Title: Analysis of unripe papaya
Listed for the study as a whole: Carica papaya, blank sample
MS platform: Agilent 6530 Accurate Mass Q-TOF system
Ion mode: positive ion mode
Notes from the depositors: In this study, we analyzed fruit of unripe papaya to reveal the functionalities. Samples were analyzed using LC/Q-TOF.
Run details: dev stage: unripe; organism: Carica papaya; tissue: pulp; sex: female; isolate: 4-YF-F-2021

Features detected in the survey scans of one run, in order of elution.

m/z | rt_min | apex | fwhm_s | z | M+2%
117.093 | 33.37 | 1.4e3 | 4 | - | -
270.170 | 33.40 | 1.3e3 | 18 | - | -
468.433 | 33.43 | 2.0e3 | 2 | - | -
172.099 | 33.49 | 2.1e3 | 11 | - | -
240.133 | 33.51 | 1.4e3 | 10 | - | -
279.222 | 33.52 | 1.5e3 | 2 | - | -
158.081 | 33.52 | 1.4e3 | 8 | - | -
122.095 | 33.53 | 1.4e3 | 4 | - | -
130.051 | 33.54 | 1.9e3 | 15 | - | -
405.298 | 33.54 | 1.6e3 | 7 | - | -
449.330 | 33.54 | 1.3e3 | 1 | - | -
570.466 | 33.55 | 1.8e3 | 5 | - | -
275.257 | 33.55 | 1.8e3 | 8 | - | -
205.138 | 33.55 | 1.3e3 | 5 | - | -
400.167 | 33.56 | 1.6e3 | 6 | - | -
193.145 | 33.57 | 1.3e3 | 13 | - | -
424.360 | 33.58 | 1.5e3 | 7 | - | -
344.311 | 33.58 | 1.8e3 | 7 | - | -
344.314 | 33.59 | 1.8e3 | 4 | - | -
261.109 | 33.60 | 2.7e3 | 45 | - | -
557.443 | 33.60 | 1.9e3 | 7 | 1 | -
300.993 | 33.60 | 1.4e3 | 3 | - | -
808.375 | 33.60 | 1.8e3 | 5 | 2 | -
275.255 | 33.60 | 1.6e3 | 6 | - | -
424.362 | 33.60 | 1.3e3 | 2 | - | -
380.335 | 33.63 | 1.8e3 | 6 | - | -
380.333 | 33.65 | 1.9e3 | 4 | - | -
464.357 | 33.66 | 1.6e3 | 8 | - | -
336.310 | 33.66 | 3.1e3 | 10 | - | -
240.131 | 33.67 | 1.4e3 | 6 | - | -
172.096 | 33.67 | 2.3e3 | 10 | - | -
576.508 | 33.68 | 1.6e3 | 2 | - | -
230.247 | 33.68 | 1.3e3 | 9 | - | -
513.416 | 33.71 | 2.3e3 | 6 | - | -
319.282 | 33.71 | 1.5e3 | 7 | - | -
117.092 | 33.71 | 1.3e3 | 6 | - | -
418.295 | 33.72 | 1.4e3 | 6 | - | -
151.096 | 33.72 | 1.3e3 | 8 | - | -
130.050 | 33.74 | 1.8e3 | 19 | - | -
275.255 | 33.75 | 1.8e3 | 9 | - | -
452.322 | 33.76 | 2.0e3 | 13 | 1 | -
228.196 | 33.76 | 2.8e3 | 45 | 1 | -
163.037 | 33.76 | 1.5e3 | 5 | - | -
292.283 | 33.76 | 1.3e3 | 8 | - | -
293.175 | 33.77 | 3.5e3 | 5 | - | -
449.326 | 33.78 | 1.3e3 | 3 | - | -
760.568 | 33.78 | 1.3e3 | 31 | - | -
240.135 | 33.79 | 1.6e3 | 6 | - | -
427.310 | 33.79 | 1.8e3 | 9 | - | -
226.179 | 33.80 | 1.5e3 | 17 | - | -
107.070 | 33.80 | 2.7e3 | 12 | - | -
369.125 | 33.80 | 1.5e3 | 5 | 1 | -
103.955 | 33.81 | 1.4e3 | 22 | - | -
172.096 | 33.81 | 2.4e3 | 7 | - | -
114.091 | 33.82 | 1.9e3 | 77 | - | -
199.166 | 33.84 | 1.3e3 | 4 | - | -
244.191 | 33.85 | 1.4e3 | 6 | - | -
172.100 | 33.87 | 2.0e3 | 4 | - | -
287.220 | 33.88 | 2.6e3 | 6 | - | -
427.368 | 33.88 | 1.3e3 | 4 | - | -
449.327 | 33.89 | 1.3e3 | 8 | - | -
568.451 | 33.90 | 1.5e3 | 5 | - | -
426.216 | 33.91 | 2.7e3 | 5 | - | -
129.017 | 33.91 | 2.6e3 | 5 | - | -
330.161 | 33.91 | 3.1e3 | 5 | - | -
448.291 | 33.91 | 2.8e3 | 2 | - | -
157.011 | 33.92 | 1.4e3 | 5 | - | -
273.096 | 33.92 | 2.4e3 | 6 | - | -
139.002 | 33.92 | 2.1e3 | 5 | - | -
407.337 | 33.92 | 1.3e3 | 2 | - | -
185.082 | 33.93 | 2.9e3 | 5 | - | -
59.059 | 33.93 | 2.4e3 | 16 | - | -
462.292 | 33.93 | 1.4e3 | 3 | - | -
447.269 | 33.93 | 1.4e3 | 5 | - | -
171.147 | 33.94 | 2.7e3 | 61 | - | -
259.154 | 33.94 | 1.8e3 | 5 | - | -
405.290 | 33.95 | 2.1e3 | 7 | - | -
172.096 | 33.96 | 2.5e3 | 20 | - | -
228.227 | 33.96 | 2.1e3 | 1 | - | -
240.129 | 33.96 | 1.3e3 | 3 | - | -
613.477 | 33.96 | 1.3e3 | 19 | - | -
127.074 | 33.97 | 1.6e3 | 3 | - | -
813.486 | 33.98 | 2.8e3 | 32 | 1 | -
806.569 | 33.99 | 2.6e3 | 31 | - | -
364.318 | 34.00 | 1.3e3 | 6 | - | -
394.348 | 34.01 | 1.4e3 | 8 | - | -
228.194 | 34.01 | 3.0e3 | 5 | - | -
320.282 | 34.01 | 2.6e3 | 2 | - | -
130.158 | 34.01 | 2.0e3 | 81 | - | -
127.072 | 34.02 | 2.0e3 | 8 | - | -
287.220 | 34.02 | 3.3e3 | 1 | - | -
450.357 | 34.02 | 1.3e3 | 2 | - | -
320.285 | 34.03 | 2.7e3 | 5 | - | -
798.518 | 34.03 | 2.5e3 | 25 | - | -
244.189 | 34.04 | 1.3e3 | 7 | - | -
205.084 | 34.04 | 1.7e3 | 10 | - | -
405.293 | 34.04 | 1.4e3 | 3 | - | -
282.269 | 34.05 | 1.7e3 | 6 | - | -
350.323 | 34.05 | 2.0e3 | 10 | - | -
264.193 | 34.06 | 1.7e3 | 6 | - | -
212.163 | 34.07 | 1.6e3 | 7 | - | -
263.235 | 34.08 | 2.5e3 | 5 | - | -
405.297 | 34.08 | 1.6e3 | 3 | - | -
200.173 | 34.09 | 2.1e3 | 5 | - | -
441.296 | 34.09 | 1.3e3 | 1 | - | -
305.252 | 34.09 | 2.3e3 | 7 | - | -
112.085 | 34.09 | 1.5e3 | 11 | - | -
300.287 | 34.12 | 1.7e3 | 7 | - | -
289.246 | 34.12 | 1.6e3 | 3 | - | -
297.241 | 34.12 | 1.4e3 | 6 | - | -
392.287 | 34.12 | 1.3e3 | 18 | - | -
293.281 | 34.12 | 1.5e3 | 3 | - | -
484.381 | 34.12 | 1.3e3 | 16 | - | -
288.223 | 34.14 | 1.3e3 | 3 | - | -
543.341 | 34.14 | 1.7e3 | 5 | - | -
228.198 | 34.14 | 2.4e3 | 4 | - | -
502.316 | 34.15 | 2.7e3 | 5 | - | -
172.099 | 34.15 | 2.3e3 | 5 | - | -
485.288 | 34.16 | 2.0e3 | 2 | - | -
306.291 | 34.16 | 1.5e3 | 4 | - | -
427.311 | 34.16 | 1.3e3 | 10 | - | -
228.194 | 34.17 | 2.7e3 | 2 | - | -
240.130 | 34.17 | 1.3e3 | 13 | - | -
449.327 | 34.18 | 1.3e3 | 6 | - | -
358.293 | 34.18 | 1.8e3 | 11 | - | -
207.159 | 34.19 | 1.3e3 | 6 | - | -
404.235 | 34.19 | 1.3e3 | 5 | - | -
230.246 | 34.21 | 1.5e3 | 35 | - | -
293.247 | 34.21 | 1.4e3 | 3 | - | -
584.482 | 34.23 | 2.0e3 | 5 | - | -
158.081 | 34.23 | 1.5e3 | 5 | - | -
193.144 | 34.24 | 1.3e3 | 17 | - | -
434.275 | 34.24 | 1.3e3 | 12 | - | -
172.097 | 34.25 | 2.0e3 | 3 | - | -
304.293 | 34.25 | 1.3e3 | 3 | - | -
405.298 | 34.26 | 1.5e3 | 10 | - | -
424.362 | 34.29 | 1.5e3 | 6 | - | -
207.159 | 34.29 | 1.4e3 | 5 | - | -
589.291 | 34.31 | 1.7e3 | 5 | - | -
590.306 | 34.31 | 1.5e3 | 5 | 1 | -
369.167 | 34.31 | 3.7e3 | 5 | - | -
427.365 | 34.32 | 1.5e3 | 2 | - | -
534.282 | 34.32 | 1.6e3 | 4 | - | -
405.304 | 34.33 | 1.5e3 | 2 | 1 | -
340.235 | 34.34 | 2.0e3 | 5 | - | -
427.306 | 34.35 | 2.8e3 | 7 | - | -
422.340 | 34.36 | 1.8e3 | 6 | - | -
387.306 | 34.36 | 1.3e3 | 4 | - | -
281.264 | 34.36 | 3.2e3 | 8 | - | -
171.147 | 34.36 | 2.9e3 | 67 | - | -
449.330 | 34.37 | 1.4e3 | 16 | - | -
760.567 | 34.39 | 1.3e3 | 12 | - | -
304.294 | 34.39 | 1.3e3 | 8 | - | -
450.355 | 34.41 | 2.4e3 | 23 | - | -
441.301 | 34.41 | 1.7e3 | 7 | - | -
112.086 | 34.41 | 1.6e3 | 11 | - | -
339.232 | 34.42 | 1.9e3 | 2 | - | -
427.366 | 34.42 | 1.5e3 | 7 | - | -
172.098 | 34.42 | 2.5e3 | 4 | - | -
244.190 | 34.42 | 1.5e3 | 36 | - | -
614.480 | 34.42 | 1.3e3 | 13 | - | -
477.367 | 34.45 | 1.4e3 | 4 | - | -
117.091 | 34.45 | 1.5e3 | 22 | - | -
130.050 | 34.46 | 1.7e3 | 24 | - | -
261.106 | 34.48 | 1.9e3 | 4 | - | -
494.169 | 34.48 | 1.3e3 | 5 | - | -
371.099 | 34.49 | 2.7e3 | 6 | 1 | -
172.098 | 34.49 | 2.1e3 | 3 | - | -
452.323 | 34.50 | 2.1e3 | 42 | - | -
223.062 | 34.50 | 2.1e3 | 5 | - | -
199.168 | 34.51 | 1.5e3 | 16 | - | -
297.080 | 34.51 | 2.2e3 | 5 | - | -
172.095 | 34.54 | 2.0e3 | 3 | - | -
441.298 | 34.54 | 1.8e3 | 4 | - | -
570.457 | 34.56 | 1.3e3 | 5 | - | -
172.098 | 34.56 | 2.7e3 | 23 | - | -
452.319 | 34.56 | 1.7e3 | 2 | - | -
398.230 | 34.57 | 2.0e3 | 19 | - | -
342.397 | 34.58 | 2.3e3 | 7 | - | -
226.179 | 34.58 | 1.6e3 | 29 | - | -
350.323 | 34.58 | 1.5e3 | 13 | - | -
392.286 | 34.58 | 1.5e3 | 18 | - | -
760.566 | 34.58 | 1.4e3 | 16 | 1 | -
205.085 | 34.58 | 2.0e3 | 35 | - | -
452.329 | 34.58 | 1.7e3 | 4 | - | -
228.195 | 34.59 | 3.5e3 | 67 | 1 | -
405.298 | 34.59 | 2.4e3 | 25 | - | -
279.223 | 34.59 | 1.5e3 | 5 | - | -
158.081 | 34.59 | 1.4e3 | 12 | - | -
207.159 | 34.60 | 1.4e3 | 10 | - | -
570.455 | 34.61 | 1.4e3 | 6 | - | -
182.189 | 34.63 | 1.3e3 | 36 | - | -
488.391 | 34.63 | 1.8e3 | 18 | - | -
419.474 | 34.63 | 1.7e3 | 2 | - | -
193.142 | 34.63 | 1.5e3 | 14 | - | -
342.393 | 34.65 | 1.3e3 | 2 | - | -
427.308 | 34.67 | 1.6e3 | 3 | - | -
353.320 | 34.67 | 1.9e3 | 8 | - | -
452.331 | 34.68 | 1.9e3 | 3 | - | -
526.427 | 34.68 | 1.9e3 | 13 | - | -
